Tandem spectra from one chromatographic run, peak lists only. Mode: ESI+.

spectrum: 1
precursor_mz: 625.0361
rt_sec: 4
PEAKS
(393.9694, 23)
(455.9876, 20)
(475.9935, 23)
(477.9884, 40)
(540.0060, 112)
(558.0175, 40)
(622.0290, 999)
(623.0314, 177)

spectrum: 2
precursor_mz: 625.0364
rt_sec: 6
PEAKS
(393.9701, 25)
(455.9883, 21)
(475.9950, 21)
(477.9889, 49)
(540.0050, 116)
(558.0157, 41)
(622.0289, 999)
(623.0320, 178)

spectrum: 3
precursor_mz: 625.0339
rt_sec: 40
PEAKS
(475.9919, 28)
(477.9886, 43)
(540.0060, 115)
(558.0176, 42)
(622.0287, 999)
(623.0316, 181)

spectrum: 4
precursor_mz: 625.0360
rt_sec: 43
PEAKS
(393.9691, 24)
(475.9940, 27)
(477.9890, 38)
(540.0057, 109)
(558.0157, 35)
(622.0286, 999)
(623.0317, 174)

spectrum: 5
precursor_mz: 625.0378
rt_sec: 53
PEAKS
(393.9697, 26)
(475.9933, 27)
(477.9886, 45)
(540.0062, 115)
(558.0161, 40)
(622.0291, 999)
(623.0323, 181)

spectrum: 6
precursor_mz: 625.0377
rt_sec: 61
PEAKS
(393.9700, 26)
(455.9875, 24)
(475.9932, 28)
(477.9890, 48)
(540.0056, 117)
(558.0167, 42)
(622.0291, 999)
(623.0319, 185)

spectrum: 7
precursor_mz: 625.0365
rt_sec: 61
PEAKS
(393.9692, 29)
(455.9868, 23)
(475.9939, 31)
(477.9903, 51)
(540.0060, 134)
(558.0153, 44)
(622.0287, 999)
(623.0317, 172)

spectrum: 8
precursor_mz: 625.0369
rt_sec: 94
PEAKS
(393.9704, 20)
(475.9930, 25)
(477.9876, 45)
(540.0059, 111)
(558.0168, 36)
(622.0291, 999)
(623.0318, 168)

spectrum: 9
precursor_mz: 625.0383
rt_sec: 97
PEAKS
(393.9696, 22)
(475.9926, 22)
(477.9885, 45)
(540.0051, 108)
(558.0157, 36)
(622.0287, 999)
(623.0314, 181)

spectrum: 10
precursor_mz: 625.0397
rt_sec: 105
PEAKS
(393.9690, 27)
(455.9865, 28)
(475.9937, 26)
(477.9889, 44)
(540.0059, 128)
(541.0099, 21)
(558.0164, 46)
(622.0288, 999)
(623.0319, 183)

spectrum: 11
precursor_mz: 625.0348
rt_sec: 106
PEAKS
(393.9696, 23)
(455.9871, 20)
(475.9933, 24)
(477.9891, 40)
(540.0063, 119)
(558.0173, 41)
(622.0290, 999)
(623.0320, 182)

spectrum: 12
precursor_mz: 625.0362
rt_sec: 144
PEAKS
(393.9698, 24)
(455.9869, 21)
(475.9941, 31)
(477.9887, 48)
(540.0057, 123)
(558.0178, 39)
(622.0290, 999)
(623.0322, 178)

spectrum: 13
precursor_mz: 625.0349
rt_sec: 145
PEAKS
(393.9709, 27)
(455.9862, 23)
(475.9940, 26)
(477.9883, 52)
(540.0060, 130)
(558.0156, 42)
(622.0292, 999)
(623.0327, 181)

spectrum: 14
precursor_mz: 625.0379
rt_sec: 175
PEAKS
(455.9883, 21)
(475.9936, 23)
(477.9881, 40)
(540.0048, 105)
(558.0166, 42)
(622.0291, 999)
(623.0320, 186)

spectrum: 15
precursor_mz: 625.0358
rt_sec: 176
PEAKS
(393.9714, 24)
(455.9893, 22)
(475.9936, 25)
(477.9883, 44)
(540.0063, 109)
(558.0148, 37)
(622.0289, 999)
(623.0316, 175)

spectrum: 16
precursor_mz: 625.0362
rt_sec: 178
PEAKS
(455.9883, 20)
(475.9925, 25)
(477.9896, 39)
(540.0063, 114)
(558.0163, 39)
(622.0289, 999)
(623.0316, 174)

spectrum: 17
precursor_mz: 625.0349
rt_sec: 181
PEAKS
(393.9690, 24)
(455.9867, 22)
(475.9945, 28)
(477.9894, 46)
(540.0059, 119)
(558.0161, 43)
(622.0289, 999)
(623.0319, 174)

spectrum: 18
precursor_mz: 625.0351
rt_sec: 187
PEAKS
(393.9701, 25)
(455.9894, 21)
(475.9953, 26)
(477.9899, 43)
(540.0063, 113)
(558.0175, 43)
(622.0292, 999)
(623.0319, 176)

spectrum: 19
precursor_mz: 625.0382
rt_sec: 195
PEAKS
(393.9696, 24)
(455.9875, 24)
(475.9940, 30)
(477.9899, 49)
(540.0055, 122)
(558.0157, 46)
(622.0289, 999)
(623.0319, 177)

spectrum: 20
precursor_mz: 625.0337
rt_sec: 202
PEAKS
(393.9700, 23)
(455.9868, 20)
(475.9931, 24)
(477.9883, 42)
(540.0065, 104)
(558.0156, 39)
(622.0293, 999)
(623.0316, 167)

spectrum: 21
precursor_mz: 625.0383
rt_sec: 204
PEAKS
(393.9699, 24)
(455.9868, 24)
(475.9936, 28)
(477.9888, 45)
(540.0060, 116)
(558.0164, 39)
(622.0289, 999)
(623.0314, 178)

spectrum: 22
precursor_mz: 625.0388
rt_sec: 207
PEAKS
(393.9684, 23)
(455.9880, 24)
(475.9944, 25)
(477.9890, 43)
(540.0051, 115)
(558.0159, 40)
(622.0287, 999)
(623.0320, 178)

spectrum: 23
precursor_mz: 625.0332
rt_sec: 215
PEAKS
(393.9700, 23)
(475.9926, 26)
(477.9901, 45)
(540.0057, 106)
(558.0158, 40)
(622.0286, 999)
(623.0320, 173)

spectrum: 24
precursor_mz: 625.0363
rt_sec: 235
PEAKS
(393.9709, 24)
(475.9934, 25)
(477.9892, 47)
(540.0055, 112)
(558.0179, 40)
(622.0289, 999)
(623.0318, 174)

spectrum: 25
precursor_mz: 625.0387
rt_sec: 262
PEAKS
(393.9699, 24)
(455.9886, 20)
(475.9931, 24)
(477.9889, 42)
(540.0064, 111)
(558.0165, 39)
(622.0291, 999)
(623.0319, 179)

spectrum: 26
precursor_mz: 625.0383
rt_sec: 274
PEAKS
(393.9707, 23)
(455.9876, 21)
(475.9946, 22)
(477.9877, 42)
(540.0052, 112)
(558.0164, 39)
(622.0289, 999)
(623.0316, 175)

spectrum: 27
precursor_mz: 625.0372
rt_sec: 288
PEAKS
(393.9703, 23)
(455.9865, 21)
(475.9944, 23)
(477.9884, 44)
(540.0057, 112)
(558.0157, 40)
(622.0291, 999)
(623.0321, 182)

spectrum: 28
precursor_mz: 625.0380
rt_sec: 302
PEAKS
(393.9695, 24)
(455.9873, 23)
(475.9934, 26)
(477.9886, 44)
(540.0059, 114)
(558.0165, 37)
(622.0291, 999)
(623.0320, 167)

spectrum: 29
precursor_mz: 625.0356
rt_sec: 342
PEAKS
(393.9696, 22)
(455.9902, 23)
(475.9920, 25)
(477.9879, 43)
(540.0057, 112)
(558.0154, 35)
(622.0285, 999)
(623.0317, 190)

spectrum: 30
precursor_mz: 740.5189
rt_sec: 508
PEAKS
(111.1158, 21)
(121.1000, 33)
(164.0070, 25)
(165.1640, 24)
(184.0730, 58)
(265.2533, 128)
(308.2944, 63)
(339.2934, 70)
(577.5220, 21)
(599.5031, 23)
(601.5198, 29)
(603.5352, 999)
(604.5399, 188)

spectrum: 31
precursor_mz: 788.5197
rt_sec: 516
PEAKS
(123.1135, 43)
(146.9830, 39)
(184.0724, 940)
(185.0772, 113)
(261.2179, 38)
(265.2498, 40)
(339.2913, 71)
(341.2988, 49)
(441.2395, 46)
(601.5197, 999)
(602.5229, 472)
(603.5264, 133)
(604.5407, 45)
(605.5461, 65)
(606.5563, 47)
(669.4437, 38)
(786.6029, 38)
(788.5186, 255)

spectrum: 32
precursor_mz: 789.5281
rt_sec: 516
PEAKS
(81.0684, 59)
(95.0860, 51)
(149.1285, 51)
(184.0725, 991)
(185.0727, 41)
(265.2489, 60)
(339.2957, 66)
(341.3045, 61)
(342.3089, 43)
(350.2670, 56)
(506.2590, 59)
(601.5203, 999)
(602.5258, 697)
(603.5261, 182)
(604.5345, 47)
(605.5527, 115)
(789.5265, 191)

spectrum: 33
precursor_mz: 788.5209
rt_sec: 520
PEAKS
(95.0858, 48)
(109.0987, 36)
(146.9823, 74)
(184.0727, 834)
(185.0742, 46)
(263.2387, 34)
(339.2956, 38)
(341.3033, 49)
(601.5193, 999)
(602.5242, 387)
(603.5263, 121)
(605.5483, 78)
(668.4957, 35)
(727.5821, 34)
(728.5239, 53)
(728.5654, 42)
(786.5738, 39)
(788.5141, 243)

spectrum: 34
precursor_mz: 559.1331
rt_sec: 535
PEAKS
(559.1314, 999)
(559.4177, 140)
(559.5081, 51)

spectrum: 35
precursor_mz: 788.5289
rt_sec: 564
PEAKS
(121.0993, 31)
(124.9996, 34)
(184.0731, 999)
(185.0757, 68)
(185.9928, 24)
(265.2538, 48)
(337.2716, 26)
(339.2927, 38)
(601.5208, 435)
(602.5235, 196)
(603.5310, 297)
(604.5385, 144)
(605.5453, 85)
(606.5532, 41)
(669.4427, 36)
(728.5186, 60)
(786.6133, 36)
(788.5174, 295)

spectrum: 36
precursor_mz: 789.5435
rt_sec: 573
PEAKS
(81.0698, 32)
(83.0864, 31)
(95.0864, 26)
(109.0997, 43)
(135.1169, 33)
(184.0728, 999)
(185.0776, 73)
(265.2516, 86)
(339.2868, 100)
(352.2864, 99)
(439.2211, 30)
(601.5197, 279)
(602.5231, 138)
(603.5348, 769)
(604.5354, 324)
(605.5441, 158)
(606.5475, 56)
(787.6410, 40)

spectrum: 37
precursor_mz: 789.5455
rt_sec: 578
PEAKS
(109.1015, 65)
(125.0003, 32)
(135.1173, 36)
(184.0723, 806)
(185.0746, 58)
(247.2421, 34)
(265.2537, 116)
(339.2896, 107)
(340.2953, 29)
(352.2836, 84)
(601.5208, 230)
(602.5206, 99)
(603.5358, 999)
(604.5387, 403)
(605.5433, 170)
(606.5510, 47)
(728.5259, 28)
(786.6278, 41)

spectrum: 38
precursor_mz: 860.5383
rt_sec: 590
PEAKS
(120.9655, 76)
(184.0724, 53)
(207.9969, 410)
(283.0178, 999)
(284.0212, 77)
(577.5170, 149)
(603.5338, 547)
(604.5345, 180)
(605.5535, 49)
(653.5500, 79)
(675.5256, 50)
(728.5240, 49)
(806.5676, 49)
(860.5472, 166)

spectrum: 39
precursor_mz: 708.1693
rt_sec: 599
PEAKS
(86.0970, 23)
(124.9996, 34)
(184.0732, 999)
(185.0757, 80)
(340.2910, 29)
(565.5176, 26)
(706.5383, 49)
(708.1697, 779)

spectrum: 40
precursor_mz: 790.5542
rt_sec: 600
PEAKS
(121.1010, 25)
(164.0097, 30)
(184.0724, 406)
(185.0751, 54)
(186.0769, 28)
(263.2350, 28)
(265.2522, 63)
(339.2891, 72)
(341.3021, 33)
(350.2692, 40)
(352.2875, 54)
(602.5228, 35)
(603.5361, 999)
(604.5377, 427)
(605.5457, 118)
(606.5524, 46)
(788.5190, 49)
(788.6092, 31)

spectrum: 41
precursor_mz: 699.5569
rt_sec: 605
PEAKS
(109.1027, 38)
(135.1156, 34)
(184.0733, 112)
(265.2511, 57)
(266.2802, 54)
(279.2657, 115)
(308.2974, 28)
(311.2555, 35)
(313.2741, 32)
(339.2892, 999)
(340.2943, 108)
(364.2613, 165)
(561.5244, 66)
(562.5316, 27)
(699.5521, 134)

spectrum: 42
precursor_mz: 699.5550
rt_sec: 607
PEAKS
(95.0843, 26)
(109.1005, 38)
(121.1007, 32)
(184.0722, 151)
(184.8891, 26)
(247.2405, 32)
(265.2563, 28)
(266.2840, 64)
(279.2663, 92)
(280.2825, 26)
(308.2935, 26)
(313.2769, 30)
(339.2892, 999)
(340.2918, 128)
(364.2580, 99)
(561.5280, 61)
(562.5311, 32)
(699.5573, 117)

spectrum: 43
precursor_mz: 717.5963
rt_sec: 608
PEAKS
(184.0730, 999)
(185.0740, 59)
(265.2539, 22)
(575.5108, 27)
(577.5193, 204)
(578.5184, 53)
(717.5934, 101)

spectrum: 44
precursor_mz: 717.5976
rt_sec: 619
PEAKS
(184.0724, 999)
(185.0739, 58)
(575.5142, 37)
(577.5200, 257)
(578.5165, 85)
(717.6002, 107)

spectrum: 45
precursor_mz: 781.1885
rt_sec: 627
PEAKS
(124.9978, 40)
(146.9820, 60)
(184.0725, 999)
(185.0756, 40)
(575.5032, 36)
(597.4854, 60)
(598.4930, 25)
(721.4761, 57)
(781.1866, 791)

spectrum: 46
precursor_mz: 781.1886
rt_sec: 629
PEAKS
(146.9830, 60)
(184.0725, 999)
(185.0755, 40)
(575.5173, 33)
(597.4899, 43)
(721.4796, 38)
(722.4830, 25)
(781.1875, 680)

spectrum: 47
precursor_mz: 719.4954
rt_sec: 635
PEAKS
(80.9478, 65)
(184.0729, 999)
(185.0754, 66)
(439.3810, 73)
(577.5145, 139)
(661.5361, 252)
(662.5419, 102)
(717.5962, 263)

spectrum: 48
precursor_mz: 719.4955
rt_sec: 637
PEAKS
(80.9494, 62)
(184.0724, 999)
(577.5222, 104)
(578.5303, 59)
(579.5369, 49)
(661.5396, 290)
(662.5433, 181)
(717.6061, 226)

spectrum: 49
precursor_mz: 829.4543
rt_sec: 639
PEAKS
(195.0909, 28)
(383.3325, 26)
(405.2960, 26)
(411.3519, 52)
(433.3282, 29)
(467.4099, 25)
(661.5389, 999)
(662.5428, 454)
(663.5474, 115)
(745.4717, 30)
(771.6545, 37)

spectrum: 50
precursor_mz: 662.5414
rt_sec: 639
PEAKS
(155.1409, 66)
(355.2885, 64)
(383.3159, 182)
(405.2982, 78)
(411.3473, 132)
(433.3308, 59)
(439.3780, 145)
(440.3885, 61)
(467.4113, 143)
(489.3926, 74)
(524.4742, 71)
(545.4531, 71)
(662.5437, 999)

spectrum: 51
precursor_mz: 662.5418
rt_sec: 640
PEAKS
(109.1001, 47)
(211.2036, 44)
(311.3003, 38)
(383.3178, 202)
(384.3227, 67)
(405.3044, 42)
(411.3468, 145)
(433.3289, 79)
(434.3339, 48)
(439.3769, 70)
(440.3879, 41)
(467.4094, 127)
(468.3985, 43)
(489.3910, 44)
(490.3943, 51)
(496.4388, 39)
(524.4731, 40)
(662.5416, 999)

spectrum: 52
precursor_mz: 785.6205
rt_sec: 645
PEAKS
(98.9832, 20)
(184.0725, 999)
(185.0702, 40)
(319.2202, 36)
(467.4132, 21)
(529.3910, 24)
(603.5347, 78)
(604.5468, 41)
(661.5333, 127)
(662.5469, 54)
(785.6285, 382)

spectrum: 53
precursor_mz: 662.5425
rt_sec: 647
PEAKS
(155.1422, 68)
(239.2361, 50)
(383.3161, 235)
(405.2980, 117)
(411.3470, 174)
(412.3513, 57)
(433.3280, 84)
(439.3773, 115)
(440.3783, 49)
(461.3598, 82)
(467.4113, 169)
(468.4125, 80)
(489.3886, 92)
(490.3928, 45)
(495.4410, 58)
(523.4730, 65)
(545.4468, 41)
(662.5421, 999)

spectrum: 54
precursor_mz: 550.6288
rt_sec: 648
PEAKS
(298.3456, 49)
(550.6283, 999)

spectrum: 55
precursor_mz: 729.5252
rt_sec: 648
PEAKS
(95.0871, 45)
(184.0721, 194)
(405.2987, 61)
(411.3557, 52)
(433.3284, 42)
(439.3737, 43)
(467.4039, 58)
(489.3904, 50)
(573.4948, 43)
(591.5331, 82)
(661.5369, 999)
(662.5416, 476)
(663.5417, 107)
(685.4404, 102)

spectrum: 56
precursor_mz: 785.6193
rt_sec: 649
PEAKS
(184.0735, 999)
(185.0751, 87)
(319.2235, 105)
(501.3547, 31)
(603.5359, 74)
(661.5403, 164)
(662.5410, 138)
(783.6171, 42)
(785.6249, 505)

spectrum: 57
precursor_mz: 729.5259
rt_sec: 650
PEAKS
(123.0403, 40)
(181.0806, 38)
(184.0699, 84)
(383.3184, 33)
(405.2926, 44)
(461.3689, 33)
(467.4196, 33)
(468.4205, 33)
(475.3404, 39)
(495.4402, 38)
(573.4877, 43)
(591.5413, 37)
(661.5383, 999)
(662.5416, 432)
(663.5485, 64)
(685.4340, 76)
(686.4321, 40)

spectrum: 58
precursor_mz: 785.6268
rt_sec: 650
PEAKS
(124.9966, 33)
(184.0732, 999)
(185.0766, 28)
(319.2259, 53)
(493.4196, 33)
(502.3504, 29)
(603.5353, 80)
(661.5383, 159)
(662.5451, 70)
(785.6284, 411)

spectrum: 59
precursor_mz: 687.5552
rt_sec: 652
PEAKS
(383.3142, 75)
(384.3140, 28)
(405.2958, 95)
(437.3601, 32)
(459.3449, 32)
(487.3668, 41)
(493.4231, 43)
(494.4312, 38)
(515.4112, 46)
(571.4829, 28)
(685.4401, 129)
(687.5555, 999)

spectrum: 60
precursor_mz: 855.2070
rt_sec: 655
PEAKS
(173.9863, 68)
(195.0874, 25)
(215.9990, 62)
(223.0616, 32)
(285.0112, 37)
(286.0087, 29)
(299.0611, 51)
(355.0727, 70)
(356.0671, 45)
(357.0677, 62)
(360.0280, 39)
(371.1074, 23)
(431.0937, 22)
(661.5321, 35)
(687.5558, 320)
(688.5610, 137)
(689.5669, 31)
(855.2086, 999)

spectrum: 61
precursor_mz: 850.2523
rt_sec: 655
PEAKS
(147.0627, 113)
(149.0437, 233)
(173.9900, 225)
(215.9998, 272)
(223.0628, 270)
(281.0512, 176)
(285.0079, 157)
(299.0600, 514)
(300.0627, 179)
(355.0690, 999)
(356.0698, 481)
(357.0688, 202)
(359.0243, 405)
(360.0328, 134)
(371.0986, 369)
(429.0935, 184)
(687.5552, 675)
(688.5540, 157)

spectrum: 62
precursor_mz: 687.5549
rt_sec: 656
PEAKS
(155.1447, 35)
(211.2069, 16)
(383.3151, 95)
(384.3228, 26)
(405.2988, 51)
(411.3429, 21)
(437.3582, 18)
(461.3607, 19)
(465.3892, 19)
(487.3723, 41)
(493.4262, 33)
(515.4132, 37)
(516.4162, 18)
(521.4601, 23)
(549.4898, 49)
(571.4702, 22)
(685.4354, 68)
(687.5557, 999)

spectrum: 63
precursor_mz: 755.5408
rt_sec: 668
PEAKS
(184.0734, 146)
(383.3089, 37)
(405.3008, 38)
(437.3664, 57)
(549.4976, 46)
(687.5546, 999)
(688.5581, 483)
(689.5669, 94)

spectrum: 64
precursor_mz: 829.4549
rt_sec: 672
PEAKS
(383.3151, 56)
(405.2958, 62)
(551.5078, 61)
(661.5401, 999)
(662.5411, 321)
(663.5419, 146)
(687.5481, 126)
(688.5631, 54)
(827.6436, 56)

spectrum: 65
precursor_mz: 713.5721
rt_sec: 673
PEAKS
(409.3288, 42)
(411.3504, 38)
(433.3228, 46)
(575.5067, 47)
(713.5697, 999)

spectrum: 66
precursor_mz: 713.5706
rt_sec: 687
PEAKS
(409.3355, 130)
(410.3333, 73)
(431.3155, 129)
(432.3132, 54)
(603.5418, 77)
(604.5342, 30)
(625.5104, 52)
(713.5687, 999)

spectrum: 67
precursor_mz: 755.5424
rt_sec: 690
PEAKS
(184.0740, 124)
(405.2915, 51)
(409.3314, 54)
(577.5256, 74)
(687.4645, 66)
(687.5545, 999)
(688.5575, 391)
(689.5591, 129)

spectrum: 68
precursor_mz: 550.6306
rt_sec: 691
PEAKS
(549.3412, 51)
(550.6287, 999)

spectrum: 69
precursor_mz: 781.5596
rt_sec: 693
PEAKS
(184.0703, 72)
(409.3307, 57)
(410.3370, 38)
(431.3140, 97)
(603.5367, 37)
(713.5703, 999)
(714.5707, 535)
(715.5711, 120)

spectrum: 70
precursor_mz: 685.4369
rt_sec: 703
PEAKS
(383.3145, 16)
(405.2941, 11)
(409.3333, 18)
(431.3130, 9)
(577.5137, 14)
(599.5081, 13)
(685.4375, 999)

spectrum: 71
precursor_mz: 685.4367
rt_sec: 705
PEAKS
(431.3123, 6)
(685.4360, 999)

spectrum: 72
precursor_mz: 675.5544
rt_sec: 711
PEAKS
(383.3116, 80)
(397.3307, 152)
(411.3480, 111)
(419.3099, 110)
(537.4848, 122)
(538.4923, 82)
(559.4660, 65)
(673.5378, 121)
(675.5560, 999)

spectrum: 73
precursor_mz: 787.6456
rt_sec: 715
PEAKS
(124.0851, 56)
(184.0729, 154)
(321.2394, 94)
(531.3967, 48)
(532.3979, 43)
(648.5668, 71)
(785.6284, 191)
(787.6416, 999)

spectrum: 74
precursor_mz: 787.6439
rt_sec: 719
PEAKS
(124.0875, 24)
(184.0742, 67)
(263.1578, 34)
(265.1748, 25)
(321.2394, 136)
(322.2467, 27)
(467.4072, 37)
(505.3890, 32)
(531.3980, 36)
(559.4376, 31)
(615.4860, 25)
(647.5615, 34)
(648.5667, 42)
(716.5747, 24)
(785.6312, 120)
(787.6456, 999)

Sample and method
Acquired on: maXis
Method: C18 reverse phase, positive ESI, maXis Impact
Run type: blank
Data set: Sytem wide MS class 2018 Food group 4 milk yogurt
